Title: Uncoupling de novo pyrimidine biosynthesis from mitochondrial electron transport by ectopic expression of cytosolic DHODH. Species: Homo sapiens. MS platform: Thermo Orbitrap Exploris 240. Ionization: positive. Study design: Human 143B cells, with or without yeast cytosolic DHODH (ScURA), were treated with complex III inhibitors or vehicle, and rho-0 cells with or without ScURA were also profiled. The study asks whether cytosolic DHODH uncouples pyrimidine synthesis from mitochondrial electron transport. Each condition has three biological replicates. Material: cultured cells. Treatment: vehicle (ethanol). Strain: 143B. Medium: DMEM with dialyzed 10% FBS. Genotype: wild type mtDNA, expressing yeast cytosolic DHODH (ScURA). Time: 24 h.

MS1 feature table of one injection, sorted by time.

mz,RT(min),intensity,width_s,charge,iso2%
360.140,6.96,9.3e4,6,-,-
350.102,6.96,9.2e4,9,-,-
267.196,6.96,8.6e4,43,-,-
297.243,6.96,8.6e4,44,-,-
222.097,6.96,8.5e4,7,-,-
156.984,6.96,7.1e4,41,-,-
76.039,6.96,7.0e4,9,-,-
212.099,6.97,5.4e5,6,-,-
355.171,6.97,3.3e5,4,-,-
384.150,6.97,2.2e5,16,-,-
213.095,6.97,2.2e5,11,-,-
204.098,6.97,2.1e5,8,-,-
212.103,6.97,1.8e5,4,-,-
204.087,6.97,1.7e5,12,-,-
413.177,6.97,1.7e5,6,-,-
718.023,6.97,1.0e5,5,-,-
716.026,6.97,1.0e5,4,-,-
343.006,6.97,8.4e4,5,-,-
192.087,6.97,7.2e4,9,-,-
345.003,6.97,7.0e4,5,-,-
341.009,6.97,6.6e4,7,-,-
276.196,6.99,1.2e6,37,-,-
354.077,6.99,4.2e5,6,-,-
203.139,6.99,2.8e5,7,-,-
543.183,6.99,2.6e5,7,-,-
314.085,6.99,1.5e5,6,-,-
80.948,6.99,1.5e5,8,-,-
292.036,6.99,9.9e4,10,-,-
641.202,6.99,9.9e4,5,-,-
412.036,6.99,9.1e4,6,-,-
403.133,6.99,7.0e4,5,-,-
134.081,6.99,6.8e4,10,-,-
226.080,7.00,4.5e5,7,-,-
284.197,7.00,2.4e5,8,1,-
405.190,7.00,2.1e5,13,-,-
298.097,7.00,2.0e5,34,-,-
348.069,7.00,1.9e5,7,-,-
205.068,7.00,1.6e5,8,-,-
407.136,7.00,1.4e5,14,-,-
286.238,7.00,8.4e4,14,-,-
